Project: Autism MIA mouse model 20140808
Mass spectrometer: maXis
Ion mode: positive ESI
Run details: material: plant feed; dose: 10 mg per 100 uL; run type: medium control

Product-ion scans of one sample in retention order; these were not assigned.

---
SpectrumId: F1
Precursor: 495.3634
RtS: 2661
mz_array: [52.069, 137.020, 137.869, 169.165, 188.115, 203.068, 217.018, 226.962, 231.165, 256.203, 270.196, 312.211, 349.186, 372.253, 381.305, 421.246, 434.232, 479.381, 480.351, 493.291, 493.362, 495.364]
intensity_array: [34, 30, 39, 35, 39, 39, 41, 37, 32, 30, 34, 41, 37, 50, 33, 31, 39, 31, 57, 100, 72, 76]

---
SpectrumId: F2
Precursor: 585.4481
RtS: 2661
mz_array: [137.058, 216.140, 254.156, 264.068, 299.312, 305.164, 311.241, 324.270, 327.229, 334.216, 353.256, 371.259, 451.315, 493.360, 511.375, 528.369, 552.770, 568.466, 581.404, 583.346, 583.363, 585.452]
intensity_array: [66, 65, 74, 68, 77, 66, 82, 65, 77, 82, 72, 63, 75, 69, 100, 63, 63, 77, 74, 74, 80, 98]

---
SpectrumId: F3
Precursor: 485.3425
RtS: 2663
mz_array: [124.901, 188.110, 216.137, 232.146, 234.150, 240.095, 251.135, 297.070, 342.720, 348.210, 371.275, 371.302, 385.231, 437.349, 440.238, 471.506, 482.303, 482.898, 483.293, 483.334, 483.379, 485.346]
intensity_array: [14, 38, 13, 12, 15, 14, 16, 16, 17, 12, 16, 16, 14, 12, 14, 15, 13, 19, 77, 32, 36, 100]

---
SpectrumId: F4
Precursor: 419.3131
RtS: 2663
mz_array: [149.020, 179.988, 199.064, 215.982, 235.818, 285.754, 320.688, 321.155, 337.274, 348.184, 348.213, 353.245, 355.196, 370.329, 414.287, 416.261, 417.205, 417.252, 417.283, 417.345, 417.390, 419.318]
intensity_array: [23, 20, 19, 22, 19, 23, 12, 29, 27, 22, 21, 38, 23, 23, 16, 19, 18, 25, 30, 19, 24, 100]

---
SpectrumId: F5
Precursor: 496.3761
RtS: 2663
mz_array: [146.118, 162.090, 203.063, 203.128, 205.103, 226.947, 228.136, 266.193, 288.244, 359.150, 362.922, 383.254, 391.207, 426.152, 440.318, 480.364, 481.352, 494.275, 494.312, 494.347, 494.775, 496.380]
intensity_array: [22, 25, 24, 28, 21, 37, 21, 21, 22, 22, 23, 21, 21, 21, 22, 35, 35, 32, 30, 22, 26, 100]

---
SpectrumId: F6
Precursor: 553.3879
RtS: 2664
mz_array: [95.092, 122.097, 135.991, 187.036, 203.205, 215.080, 263.235, 313.150, 313.182, 314.199, 332.190, 339.194, 431.270, 435.411, 509.248, 518.364, 535.770, 550.379, 550.627, 551.365, 551.724, 553.390]
intensity_array: [11, 9, 9, 9, 10, 9, 9, 9, 49, 10, 10, 9, 17, 10, 10, 12, 9, 11, 11, 16, 12, 100]

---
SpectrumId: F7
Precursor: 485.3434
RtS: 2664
mz_array: [177.128, 188.000, 188.106, 191.105, 213.043, 216.131, 218.156, 234.148, 263.222, 269.259, 281.940, 341.355, 361.245, 399.205, 419.290, 426.246, 426.275, 445.352, 483.288, 483.338, 483.374, 485.345]
intensity_array: [12, 13, 13, 16, 12, 13, 13, 12, 15, 13, 16, 11, 11, 12, 13, 17, 13, 12, 71, 41, 24, 100]

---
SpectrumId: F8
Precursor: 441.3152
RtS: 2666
mz_array: [62.963, 154.135, 160.073, 192.127, 196.164, 259.707, 289.081, 336.704, 371.166, 381.340, 389.161, 396.127, 399.825, 403.305, 406.210, 427.384, 433.801, 438.229, 438.270, 438.308, 438.416, 441.319]
intensity_array: [20, 21, 18, 24, 20, 22, 19, 15, 15, 13, 19, 21, 14, 20, 19, 19, 14, 15, 18, 19, 19, 100]

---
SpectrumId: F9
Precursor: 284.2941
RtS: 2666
mz_array: [100.073, 111.122, 113.979, 116.106, 149.015, 164.025, 176.124, 183.045, 186.183, 226.163, 230.890, 240.236, 265.249, 266.180, 278.102, 281.897, 282.283, 284.295]
intensity_array: [9, 8, 8, 7, 6, 8, 10, 5, 7, 5, 9, 6, 7, 7, 1, 5, 9, 100]

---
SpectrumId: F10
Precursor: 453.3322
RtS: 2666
mz_array: [139.086, 171.082, 187.037, 211.198, 226.229, 238.080, 371.155, 382.300, 383.324, 387.145, 389.269, 395.174, 414.262, 418.837, 421.181, 436.091, 450.291, 450.762, 451.193, 451.243, 451.316, 453.332]
intensity_array: [22, 27, 56, 21, 18, 29, 26, 19, 26, 23, 19, 19, 18, 16, 18, 26, 19, 28, 19, 17, 24, 100]

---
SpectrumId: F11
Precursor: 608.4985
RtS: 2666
mz_array: [136.107, 146.118, 149.122, 190.957, 204.878, 205.089, 283.271, 365.187, 381.336, 409.250, 469.939, 495.389, 504.323, 518.296, 540.360, 605.429, 605.485, 605.527, 606.389, 606.442, 606.875, 608.496]
intensity_array: [15, 15, 16, 18, 15, 15, 15, 18, 20, 17, 16, 21, 21, 18, 15, 18, 15, 16, 72, 36, 20, 100]

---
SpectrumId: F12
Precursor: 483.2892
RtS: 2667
mz_array: [64.076, 181.089, 205.074, 205.157, 268.166, 297.121, 357.200, 367.280, 374.312, 412.273, 420.141, 424.301, 427.092, 443.289, 466.410, 480.243, 480.387, 481.255, 481.323, 481.361, 481.438, 483.289]
intensity_array: [10, 13, 15, 10, 10, 11, 10, 11, 11, 12, 11, 14, 10, 10, 12, 10, 13, 23, 24, 39, 11, 100]
